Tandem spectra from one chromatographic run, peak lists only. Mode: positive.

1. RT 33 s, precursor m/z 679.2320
365.1365  999 | 337.1062  417 | 366.1415  187 | 597.9468  83 | 338.1100  72 |
366.2625  53 | 366.1790  45 | 570.0588  41 | 365.0078  37 | 454.8581  37

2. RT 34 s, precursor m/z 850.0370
808.0104  999 | 809.0139  249 | 675.9832  203 | 185.9578  89 | 807.8947  72 |
319.9369  54 | 693.9979  50 | 556.9706  46 | 245.9283  45 | 635.9622  44

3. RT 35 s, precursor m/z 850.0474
808.0023  999 | 850.0447  304 | 809.0091  163 | 807.9034  56 | 675.9863  45 |
256.9720  37 | 299.9237  33 | 583.9760  31 | 543.9641  31 | 175.9893  30

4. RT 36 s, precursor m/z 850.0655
808.0038  999 | 809.0060  216 | 563.9697  71 | 675.9781  71 | 543.9562  65 |
175.9894  62 | 161.0333  49 | 807.8966  40 | 185.9541  39 | 245.9351  39

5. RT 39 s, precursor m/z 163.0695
105.0321  999 | 139.9828  144 | 78.0452  72 | 123.0270  69 | 136.0810  61 |
122.0453  58 | 139.9538  58 | 105.0116  47

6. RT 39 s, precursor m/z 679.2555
365.1351  999 | 337.1034  344 | 366.1350  164 | 338.1093  98 | 367.1383  43 |
597.9495  34 | 501.3087  33 | 467.0131  32 | 392.8407  31 | 319.0360  28

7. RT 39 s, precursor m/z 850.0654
808.0024  999 | 809.0056  189 | 543.9554  71 | 675.9677  55 | 339.9438  52 |
299.9218  48 | 319.9374  42 | 583.9661  35 | 809.9991  35 | 765.9656  33

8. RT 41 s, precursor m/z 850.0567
808.0013  999 | 850.0495  216 | 809.0047  124 | 675.9554  91 | 319.9326  61 |
245.9333  59 | 563.9551  54 | 451.9529  49 | 337.1115  46 | 243.9390  45

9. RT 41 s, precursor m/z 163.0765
163.0763  999 | 105.0338  432 | 105.0696  59 | 135.9915  59 | 91.0531  55 |
126.9613  55 | 106.0365  46 | 139.9798  36

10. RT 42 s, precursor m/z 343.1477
163.0754  999 | 164.0785  216 | 105.0326  196 | 106.0403  50 | 215.0244  49 |
341.1242  46 | 283.0290  43 | 230.0180  30 | 153.0935  29 | 240.0342  29

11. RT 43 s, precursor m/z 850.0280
808.0051  999 | 850.0376  298 | 808.9982  258 | 675.9839  121 | 583.9704  74 |
807.9206  47 | 451.9552  45 | 236.9602  44 | 245.9389  43 | 484.9070  42

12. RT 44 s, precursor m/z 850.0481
807.9974  999 | 850.0527  304 | 809.0057  256 | 675.9745  101 | 451.9456  89 |
543.9592  89 | 694.0098  86 | 809.9944  81 | 807.8769  73 | 299.9265  57

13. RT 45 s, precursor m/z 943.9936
943.9969  999 | 453.9747  70 | 731.5428  63 | 375.0392  52 | 337.1091  49 |
387.9889  49 | 553.9413  49 | 785.0686  49 | 416.0745  47 | 625.7473  45

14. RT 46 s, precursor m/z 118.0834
118.0858  999 | 94.9417  112 | 81.0322  88

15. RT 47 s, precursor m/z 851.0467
808.0032  999 | 809.0003  224 | 675.9785  72 | 543.9792  46 | 810.0207  45 |
523.9468  45 | 807.9055  45 | 851.0517  42 | 175.1024  34 | 528.1769  34

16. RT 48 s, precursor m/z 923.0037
923.0137  999 | 789.9898  680 | 677.9772  591 | 565.9615  263 | 321.9285  232 |
247.9329  194 | 453.9491  126 | 245.9349  105 | 229.9219  99 | 790.9880  99

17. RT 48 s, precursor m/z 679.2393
365.1353  999 | 337.1061  450 | 366.1402  316 | 338.1016  81 | 367.1436  42 |
489.5463  33 | 543.7881  33 | 597.9558  32 | 243.8968  31 | 369.1470  30

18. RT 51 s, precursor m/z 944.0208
942.3281  999 | 648.8940  878 | 485.3544  848 | 834.2883  757 | 324.9927  727 |
366.1355  727 | 638.5027  727 | 674.9771  696 | 248.9151  666 | 542.9307  636

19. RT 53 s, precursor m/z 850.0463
807.9991  999 | 850.0493  214 | 809.0098  181 | 543.9609  93 | 675.9808  73 |
808.9511  67 | 471.9596  49 | 604.2863  44 | 583.9722  42 | 669.9192  37

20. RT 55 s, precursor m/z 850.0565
808.0024  999 | 809.0018  256 | 850.0493  255 | 675.9830  142 | 655.9703  65 |
359.9413  62 | 543.9576  53 | 245.9339  36 | 807.8372  36 | 320.9197  35

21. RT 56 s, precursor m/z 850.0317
808.0034  999 | 808.9989  135 | 807.8974  50 | 675.9714  39 | 808.9370  38 |
245.9396  33 | 350.0010  33 | 115.8991  32 | 563.9601  32 | 299.9389  28

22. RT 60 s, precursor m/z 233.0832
218.0710  999 | 130.9994  303 | 105.0355  257 | 178.9963  220 | 132.9272  202 |
197.0059  192 | 215.0191  174 | 206.9981  156 | 225.0669  147

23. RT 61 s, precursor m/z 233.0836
105.0319  999 | 218.0672  739 | 197.0156  695 | 152.8993  623 | 198.0120  449 |
219.1473  435 | 215.0243  406 | 225.0551  333 | 162.9998  319 | 179.0039  319

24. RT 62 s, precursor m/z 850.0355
807.9980  999 | 850.0444  450 | 675.9805  228 | 809.0059  203 | 227.9281  50 |
807.9037  49 | 694.0006  46 | 247.9381  44 | 563.9564  44 | 810.8762  44

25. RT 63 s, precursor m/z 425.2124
425.2152  999 | 180.9924  163 | 365.2065  128 | 295.1302  102 | 281.1317  93 |
262.8954  85 | 237.0556  80 | 83.0839  77 | 255.0271  77 | 220.9897  72

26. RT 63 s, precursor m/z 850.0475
808.0032  999 | 850.0457  402 | 809.0031  165 | 675.9839  67 | 655.9799  59 |
245.9355  55 | 431.9440  41 | 359.9555  40 | 501.0121  40 | 807.5823  36

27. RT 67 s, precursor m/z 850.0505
808.0017  999 | 850.0482  318 | 809.0090  110 | 675.9861  80 | 810.0023  72 |
807.8466  44 | 523.9250  40 | 245.9344  35 | 431.9601  35 | 357.9527  34

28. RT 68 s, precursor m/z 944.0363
150.0614  999 | 402.0576  967 | 716.8566  870 | 520.9875  838 | 555.6896  838 |
620.4923  805 | 622.0109  805 | 280.9938  773 | 738.7316  773 | 728.5486  741

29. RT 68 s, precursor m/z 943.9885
943.9837  999 | 902.0121  114 | 420.8362  82 | 691.8507  80 | 367.9589  77 |
440.6751  74 | 941.9905  74 | 233.0861  72 | 433.7618  72 | 500.2127  72

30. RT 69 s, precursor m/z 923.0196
923.0099  999 | 789.9882  578 | 677.9760  381 | 565.9629  198 | 247.9333  139 |
790.9938  125 | 321.9301  122 | 453.9508  111 | 433.9447  86 | 678.9704  79

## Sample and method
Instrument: maXis
Run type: blank
Title: Danone fermentation study
Keywords: fecal, fermentation, fermented foods
